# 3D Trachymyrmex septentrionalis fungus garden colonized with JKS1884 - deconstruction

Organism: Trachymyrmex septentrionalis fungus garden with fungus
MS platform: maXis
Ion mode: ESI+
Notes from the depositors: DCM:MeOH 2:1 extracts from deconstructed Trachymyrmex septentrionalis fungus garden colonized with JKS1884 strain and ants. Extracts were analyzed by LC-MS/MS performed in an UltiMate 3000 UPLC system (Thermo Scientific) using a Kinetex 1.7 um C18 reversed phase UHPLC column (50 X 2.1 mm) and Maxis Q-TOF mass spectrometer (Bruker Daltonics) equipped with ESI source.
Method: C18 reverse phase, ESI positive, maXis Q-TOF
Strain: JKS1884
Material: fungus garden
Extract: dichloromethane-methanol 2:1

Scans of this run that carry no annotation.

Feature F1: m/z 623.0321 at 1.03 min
top, > 50 %: 540.006, 623.032
high, 20–50 %: 393.970, 455.988, 477.989, 558.017
mid, 5–20 %: 289.943, 331.954, 351.960, 413.976, 415.973, 457.984, 475.994, 541.010
low, ≤ 5 %: 287.947, 329.959, 353.954, 478.990

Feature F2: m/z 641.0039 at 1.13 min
top, > 50 %: 602.023
mid, 5–20 %: 98.980, 182.928, 225.123, 258.069, 332.098, 352.053, 455.981, 480.138, 485.047, 492.900, 494.046, 574.128, 582.004, 582.049, 601.970, 603.034, 604.033

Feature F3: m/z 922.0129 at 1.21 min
top, > 50 %: 922.004
mid, 5–20 %: 181.076, 234.959, 261.952, 280.049, 283.122, 296.880, 301.975, 522.840, 551.118, 622.022, 644.011, 677.084, 705.999, 737.229, 791.005
low, ≤ 5 %: 241.073, 299.315, 320.942, 455.984, 607.124

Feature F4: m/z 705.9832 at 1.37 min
top, > 50 %: 644.009
high, 20–50 %: 602.020, 705.977
mid, 5–20 %: 309.154, 345.049, 356.101, 360.094, 369.121, 378.975, 465.030, 490.951, 494.082, 498.109, 505.953, 531.951, 603.023, 617.970, 622.029, 645.019, 646.027, 685.980

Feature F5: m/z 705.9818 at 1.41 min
top, > 50 %: 602.021, 644.010, 705.983
mid, 5–20 %: 177.037, 363.096, 387.044, 452.177, 455.983, 505.991, 540.008, 563.017, 573.164, 575.225, 582.030, 601.969, 603.040, 618.010, 643.802, 643.945, 645.026, 685.975, 686.954, 690.038

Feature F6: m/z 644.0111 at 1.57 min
top, > 50 %: 602.021, 644.013
mid, 5–20 %: 180.980, 224.067, 229.057, 283.110, 308.067, 351.989, 373.984, 405.934, 406.944, 417.077, 432.978, 455.993, 476.993, 540.004, 563.013, 563.943, 576.930, 582.002, 584.194, 597.956, 603.011, 617.961, 618.013, 622.038, 637.966, 639.976

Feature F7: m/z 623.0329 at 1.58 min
top, > 50 %: 540.006, 623.032
high, 20–50 %: 393.970, 475.993, 477.988, 558.017
mid, 5–20 %: 289.942, 331.953, 351.960, 413.977, 415.972, 455.987, 457.984, 541.005
low, ≤ 5 %: 290.926, 291.937, 478.987, 559.020

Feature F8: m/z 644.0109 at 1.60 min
top, > 50 %: 602.020, 644.009
mid, 5–20 %: 124.002, 288.928, 331.948, 372.145, 383.925, 393.957, 475.141, 485.196, 497.995, 518.008, 520.007, 537.992, 539.030, 540.003, 583.049, 637.964, 639.962, 640.999
low, ≤ 5 %: 186.091, 225.116, 304.126, 346.001, 461.186, 598.118, 603.042, 638.948

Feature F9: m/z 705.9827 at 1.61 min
top, > 50 %: 644.012
high, 20–50 %: 602.020, 705.983
mid, 5–20 %: 171.008, 244.993, 361.109, 476.079, 489.543, 622.023, 637.972, 645.017, 685.971
low, ≤ 5 %: 168.008, 414.050, 431.084, 498.927, 650.306

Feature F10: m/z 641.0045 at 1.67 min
top, > 50 %: 602.023
mid, 5–20 %: 539.994, 540.022, 582.006, 603.022, 641.006
low, ≤ 5 %: 177.003, 338.215, 350.007, 361.121, 393.964, 406.107, 424.981, 455.989, 465.878, 514.150, 561.982, 562.018, 583.002, 601.926, 620.967

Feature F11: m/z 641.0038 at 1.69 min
top, > 50 %: 602.022
mid, 5–20 %: 224.051, 247.127, 289.147, 312.925, 329.978, 443.203, 455.985, 539.047, 581.979, 603.028, 637.980
low, ≤ 5 %: 434.188, 518.996, 540.018, 600.950

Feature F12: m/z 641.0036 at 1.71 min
top, > 50 %: 602.031
high, 20–50 %: 603.034
mid, 5–20 %: 332.935, 429.914, 518.005, 538.001, 540.011, 582.011, 617.989, 637.983, 640.997
low, ≤ 5 %: 131.975, 204.967, 332.149, 337.200, 354.041, 389.023, 389.159, 393.993, 413.972, 448.119, 455.997, 462.092, 519.999, 522.002, 532.849

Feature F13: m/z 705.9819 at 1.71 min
top, > 50 %: 644.009
high, 20–50 %: 602.027, 705.988
mid, 5–20 %: 102.975, 333.066, 416.899, 456.966, 518.002, 582.040, 593.954, 603.013, 622.028, 639.998, 645.012, 665.976, 687.966
low, ≤ 5 %: 207.084, 367.170, 582.002, 703.970

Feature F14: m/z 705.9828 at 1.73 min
top, > 50 %: 644.017
high, 20–50 %: 705.984
mid, 5–20 %: 203.054, 247.081, 372.975, 374.945, 479.080, 535.950, 547.984, 562.012, 582.020, 597.957, 602.007, 602.045, 603.036, 617.979, 645.009, 645.052, 660.433, 685.982
low, ≤ 5 %: 402.818

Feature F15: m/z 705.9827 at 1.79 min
top, > 50 %: 644.009
high, 20–50 %: 602.020, 705.978
mid, 5–20 %: 236.046, 368.052, 473.872, 522.439, 529.944, 622.018, 645.001
low, ≤ 5 %: 260.077, 271.929, 337.202, 389.334, 603.032, 632.994

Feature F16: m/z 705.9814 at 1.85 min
top, > 50 %: 644.008, 705.986
high, 20–50 %: 602.022
mid, 5–20 %: 123.994, 160.950, 272.039, 295.170, 312.128, 325.123, 343.101, 414.985, 538.562, 541.664, 562.017, 563.013, 582.013, 593.963, 603.039, 622.030, 645.011, 665.964, 685.971
low, ≤ 5 %: 307.074, 353.973

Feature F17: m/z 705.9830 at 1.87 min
top, > 50 %: 602.016, 644.008, 705.975
mid, 5–20 %: 161.040, 165.019, 280.261, 338.992, 345.127, 370.870, 414.883, 436.058, 445.089, 455.992, 538.032, 538.234, 582.016, 583.009, 603.024, 615.010, 622.039, 645.008, 646.998, 685.988, 695.992, 698.014

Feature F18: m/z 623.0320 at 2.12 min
top, > 50 %: 540.006, 623.033
high, 20–50 %: 475.993, 477.989, 558.016
mid, 5–20 %: 289.943, 291.939, 331.954, 351.959, 353.955, 393.971, 413.976, 415.972, 455.987, 457.984, 478.989, 541.009
low, ≤ 5 %: 125.991, 269.937, 287.947, 290.926, 333.952, 373.964, 391.974, 395.965, 559.018

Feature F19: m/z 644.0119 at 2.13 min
top, > 50 %: 602.022, 644.014
mid, 5–20 %: 136.064, 139.041, 215.081, 296.934, 307.958, 361.136, 378.119, 383.070, 393.974, 415.951, 415.988, 416.956, 477.984, 502.992, 518.003, 519.105, 520.014, 537.999, 550.466, 562.014, 582.018, 583.931, 601.979, 603.018, 639.967

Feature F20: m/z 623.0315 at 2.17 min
top, > 50 %: 540.006, 623.033
high, 20–50 %: 393.970, 455.986, 475.993, 477.988, 558.015
mid, 5–20 %: 289.943, 331.952, 351.960, 395.966, 413.977, 415.970, 457.982, 478.986, 541.010
low, ≤ 5 %: 125.993, 269.937, 287.948, 290.927, 291.940, 329.959, 333.952, 352.945, 353.959, 373.963, 391.972, 559.022

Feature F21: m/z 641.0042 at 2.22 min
top, > 50 %: 602.020
high, 20–50 %: 603.025
mid, 5–20 %: 104.106, 213.122, 237.136, 257.057, 304.129, 337.205, 347.129, 354.174, 402.922, 421.105, 433.932, 453.995, 455.990, 483.206, 491.109, 539.997, 561.999, 592.967, 602.125, 604.025, 640.995

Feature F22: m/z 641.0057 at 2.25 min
top, > 50 %: 602.023
mid, 5–20 %: 266.117, 320.993, 349.014, 532.133, 538.021, 539.988, 562.019, 603.027, 603.839, 637.979, 641.009
low, ≤ 5 %: 213.117, 366.044, 413.964, 439.118, 508.079, 543.096, 561.957

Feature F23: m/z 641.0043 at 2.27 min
top, > 50 %: 602.020
mid, 5–20 %: 164.934, 233.025, 262.122, 276.991, 279.107, 375.087, 378.104, 414.039, 426.296, 455.052, 455.993, 477.936, 582.015, 601.968, 603.025, 603.551, 604.011

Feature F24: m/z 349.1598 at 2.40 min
top, > 50 %: 190.073
mid, 5–20 %: 102.050, 116.036, 120.079, 126.056, 128.072, 131.089, 146.117, 152.043, 162.076, 164.034, 172.062, 178.051, 191.077, 199.058, 206.049, 213.129, 217.079, 275.161, 303.164, 333.053, 347.182
low, ≤ 5 %: 120.990, 132.106, 160.061, 198.056, 235.047, 347.132

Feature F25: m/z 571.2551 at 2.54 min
top, > 50 %: 301.071
high, 20–50 %: 293.171, 302.077
mid, 5–20 %: 213.123, 294.177, 303.067
low, ≤ 5 %: 149.099, 175.033, 196.063, 197.127, 226.027, 290.149, 291.126, 293.121, 294.107, 295.117, 295.166, 310.174, 311.172, 316.926, 319.085, 321.103, 340.062, 345.114, 354.190, 399.109, 477.234, 538.090

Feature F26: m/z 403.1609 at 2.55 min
top, > 50 %: 220.097
mid, 5–20 %: 144.105, 166.051, 178.051, 209.128, 221.095, 224.053, 383.142
low, ≤ 5 %: 98.065, 117.109, 126.056, 145.105, 161.067, 181.136, 196.055, 203.067, 204.075, 210.132, 222.105, 225.054, 226.063, 240.071, 242.064, 248.082, 258.090, 327.155, 337.138, 357.154

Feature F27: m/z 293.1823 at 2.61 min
top, > 50 %: 202.107
high, 20–50 %: 123.118
mid, 5–20 %: 102.094, 145.049, 162.098, 202.080, 203.111, 275.159
low, ≤ 5 %: 97.095, 103.052, 117.072, 124.118, 125.093, 130.064, 130.073, 136.081, 143.083, 170.068, 174.078, 189.158, 191.128, 201.041, 201.133, 221.049, 228.126, 233.117, 259.136, 291.152

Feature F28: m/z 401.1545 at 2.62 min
top, > 50 %: 220.097
mid, 5–20 %: 144.100, 178.051, 209.131, 221.101, 224.055, 258.085
low, ≤ 5 %: 98.100, 132.081, 133.966, 135.124, 137.054, 145.106, 166.046, 171.122, 196.057, 198.078, 207.113, 210.117, 225.059, 226.067, 237.127, 239.147, 242.070, 248.099, 255.133, 281.039, 383.142

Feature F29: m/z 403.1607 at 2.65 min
top, > 50 %: 220.097
high, 20–50 %: 224.059
mid, 5–20 %: 144.103, 181.133, 209.131, 221.100
low, ≤ 5 %: 98.060, 164.035, 166.051, 178.054, 192.067, 194.074, 196.062, 202.053, 210.127, 214.073, 222.110, 225.058, 226.063, 237.124, 242.061, 248.091, 255.137, 278.101, 355.156, 383.142, 384.147, 401.183

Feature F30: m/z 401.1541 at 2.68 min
top, > 50 %: 192.066
high, 20–50 %: 144.102, 209.132, 220.097, 224.055
mid, 5–20 %: 96.046, 98.061, 103.032, 159.119, 173.134, 181.138, 193.066, 196.064, 198.080, 210.127, 213.124, 226.071, 237.123, 255.131, 355.148, 383.149
low, ≤ 5 %: 98.099, 132.108, 133.971, 220.049, 242.055, 257.074, 259.087

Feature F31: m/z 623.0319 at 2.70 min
top, > 50 %: 540.006, 623.032
high, 20–50 %: 393.970, 455.987, 475.993, 477.989, 558.016
mid, 5–20 %: 289.943, 331.954, 351.959, 353.956, 413.975, 415.971, 457.983, 541.010
low, ≤ 5 %: 125.993, 269.938, 287.949, 290.928, 311.947, 329.959, 333.948, 373.965, 395.967, 478.983

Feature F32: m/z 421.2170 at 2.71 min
top, > 50 %: 144.102, 262.127
mid, 5–20 %: 145.104, 216.125, 220.094, 244.114, 257.190, 263.128, 294.185, 401.159
low, ≤ 5 %: 110.074, 138.057, 146.058, 147.032, 175.087, 201.089, 221.086, 235.084, 241.146, 245.112, 260.056, 313.226, 344.992, 351.127, 357.166, 363.165, 403.173, 419.168

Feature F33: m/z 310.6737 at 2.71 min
top, > 50 %: 110.072, 166.060, 220.110, 267.141, 295.139
high, 20–50 %: 116.072, 130.088, 133.103, 151.115, 169.122, 213.123, 309.088
mid, 5–20 %: 105.072, 107.087, 127.076, 147.118, 180.105, 191.142, 205.124, 221.110, 221.137, 223.153, 233.147, 251.152, 263.082, 308.151, 309.135, 309.165

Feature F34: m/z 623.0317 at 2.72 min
top, > 50 %: 540.005, 623.032
high, 20–50 %: 393.969, 455.988, 475.993, 477.989, 558.016
mid, 5–20 %: 289.942, 331.952, 351.958, 413.977, 415.972, 457.983, 478.989, 541.010
low, ≤ 5 %: 125.993, 269.937, 287.947, 290.928, 291.939, 292.924, 309.951, 311.949, 329.958, 333.951, 353.955, 373.963, 395.966

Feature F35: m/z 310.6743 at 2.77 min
top, > 50 %: 166.062, 220.107, 295.140
high, 20–50 %: 110.074, 130.085, 138.064, 213.124, 251.152, 261.133, 267.140, 279.143, 296.142
mid, 5–20 %: 116.073, 167.066, 184.089, 187.153, 200.056, 207.160, 221.123, 221.141, 223.157, 229.155, 233.141, 249.118, 287.184, 308.198, 309.137, 309.168

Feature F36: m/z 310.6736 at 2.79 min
top, > 50 %: 110.073, 166.062, 295.140
high, 20–50 %: 116.073, 130.088, 213.120, 220.105, 221.140, 233.145, 251.148, 261.134, 267.147, 279.150, 309.127
mid, 5–20 %: 136.040, 138.067, 150.072, 152.082, 158.068, 167.058, 217.059, 223.133, 223.155, 237.129, 257.154, 280.137, 296.150, 309.165

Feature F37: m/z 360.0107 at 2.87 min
top, > 50 %: 110.073, 166.062, 220.110, 261.134, 279.145, 295.142
high, 20–50 %: 116.072, 213.121, 233.141, 262.138, 267.149
mid, 5–20 %: 130.085, 138.061, 200.141, 201.121, 214.123, 217.132, 218.133, 223.154, 232.100, 234.142, 251.149, 257.181, 268.154, 277.115, 280.144, 295.100, 296.146

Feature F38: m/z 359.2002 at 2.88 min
top, > 50 %: 166.062, 261.135, 295.139
high, 20–50 %: 110.072, 116.071, 130.088, 213.124, 220.108, 233.138, 267.146, 279.144
mid, 5–20 %: 111.079, 138.064, 155.118, 166.037, 167.066, 183.152, 201.123, 214.126, 221.110, 221.137, 223.157, 234.143, 251.158, 260.050, 262.136, 268.144, 296.143

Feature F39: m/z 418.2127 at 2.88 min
top, > 50 %: 258.087
high, 20–50 %: 376.197
mid, 5–20 %: 110.073, 116.072, 166.063, 213.125, 220.109, 248.110, 249.118, 259.090, 262.081, 262.128, 279.152, 286.081, 290.080, 399.174, 413.171
low, ≤ 5 %: 115.040, 145.048, 160.098, 164.029, 202.109, 233.148, 248.082, 261.131, 276.094, 335.186, 414.169

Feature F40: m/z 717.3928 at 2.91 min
top, > 50 %: 310.175
high, 20–50 %: 213.126, 295.138
mid, 5–20 %: 166.063, 195.115, 214.136, 261.136, 267.145, 296.140, 311.178, 376.196, 408.218
low, ≤ 5 %: 98.063, 110.072, 130.089, 211.137, 218.049, 227.110, 279.145, 312.184, 314.206, 330.071, 377.175, 377.202, 409.216, 417.173, 423.253, 621.213

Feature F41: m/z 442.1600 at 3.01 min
top, > 50 %: 166.050
high, 20–50 %: 186.092, 204.065
mid, 5–20 %: 167.055, 187.096, 205.069, 213.122
low, ≤ 5 %: 120.080, 123.046, 135.072, 139.075, 147.080, 157.062, 158.102, 176.035, 197.129, 214.124, 222.117, 232.057, 240.048, 249.086, 249.112, 264.129, 324.120, 351.126, 379.125, 380.133, 442.161

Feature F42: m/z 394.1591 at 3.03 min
top, > 50 %: 192.064, 218.044
high, 20–50 %: 166.051, 166.085, 235.071
mid, 5–20 %: 110.028, 130.064, 130.081, 136.064, 138.093, 148.074, 167.057, 178.052, 178.092, 190.048, 193.060, 194.052, 199.139, 206.043, 219.050, 235.119, 236.060, 259.093, 261.161, 263.067, 331.125, 332.139, 377.199

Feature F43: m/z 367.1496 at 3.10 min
top, > 50 %: 208.060
mid, 5–20 %: 151.039, 190.050, 209.063, 218.044
low, ≤ 5 %: 105.072, 107.062, 110.075, 113.045, 123.047, 137.022, 145.104, 147.119, 149.097, 161.132, 162.054, 163.039, 178.049, 207.080, 210.062, 219.053, 220.105, 223.160, 234.148, 236.057, 248.114, 307.160, 365.194

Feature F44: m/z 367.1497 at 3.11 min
top, > 50 %: 208.060
mid, 5–20 %: 178.050, 179.058, 190.051, 209.062, 218.043, 234.116
low, ≤ 5 %: 109.105, 144.103, 151.038, 166.051, 171.101, 186.134, 187.074, 191.031, 196.124, 201.135, 207.144, 208.029, 215.076, 220.107, 221.112, 221.138, 236.053, 241.160, 246.129, 251.145, 365.187

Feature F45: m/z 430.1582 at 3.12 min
top, > 50 %: 317.075
mid, 5–20 %: 136.074, 173.128, 178.057, 188.036, 188.070, 201.129, 204.067, 213.058, 220.097, 271.072, 272.058, 293.114, 298.080, 300.047, 318.073, 319.075, 399.163
low, ≤ 5 %: 144.066, 169.105, 216.126, 222.090, 299.063, 311.115, 351.173, 385.150, 387.153, 398.146

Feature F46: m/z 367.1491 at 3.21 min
top, > 50 %: 178.050, 234.112
high, 20–50 %: 192.067
mid, 5–20 %: 166.052, 179.056, 235.116
low, ≤ 5 %: 103.052, 110.074, 119.082, 147.077, 169.101, 171.115, 183.115, 183.150, 185.101, 193.065, 207.111, 211.134, 220.108, 238.132, 258.081, 266.080, 299.163, 305.180, 306.176, 319.192, 365.161, 365.242

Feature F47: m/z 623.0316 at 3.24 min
top, > 50 %: 540.006, 623.032
high, 20–50 %: 393.970, 455.986, 475.993, 477.989, 558.018
mid, 5–20 %: 289.943, 331.952, 351.958, 395.968, 413.976, 415.972, 457.982, 478.990, 541.009
low, ≤ 5 %: 287.948, 290.926, 333.949, 353.955, 373.965, 559.022

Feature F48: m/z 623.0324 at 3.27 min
top, > 50 %: 540.006, 623.033
high, 20–50 %: 393.970, 455.987, 475.994, 477.988, 558.017
mid, 5–20 %: 289.943, 331.953, 351.959, 413.976, 415.972, 457.981, 541.009
low, ≤ 5 %: 125.992, 269.937, 287.946, 290.927, 329.958, 333.949, 353.956, 373.964, 395.965, 478.985, 559.019

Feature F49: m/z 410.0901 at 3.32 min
top, > 50 %: 234.110, 270.020, 273.020, 360.053
high, 20–50 %: 178.049, 235.115, 271.041, 289.015, 361.053
mid, 5–20 %: 132.079, 179.057, 180.025, 185.098, 192.066, 206.045, 213.052, 214.061, 233.050, 241.047, 245.025, 247.035, 271.007, 274.025, 289.067, 314.047, 332.060, 407.202, 408.204

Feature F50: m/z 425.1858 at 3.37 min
top, > 50 %: 290.117, 299.123, 425.185
mid, 5–20 %: 262.084, 271.090, 291.120, 300.125
low, ≤ 5 %: 242.053, 271.144, 282.097, 290.250, 292.114, 301.119, 311.133, 396.650, 397.154

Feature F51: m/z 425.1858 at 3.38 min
top, > 50 %: 290.117, 299.123
high, 20–50 %: 425.186
mid, 5–20 %: 262.085, 271.090, 291.119, 300.126
low, ≤ 5 %: 242.052, 243.059, 271.144, 282.097, 290.249, 292.115, 301.120, 311.133, 396.652, 397.153
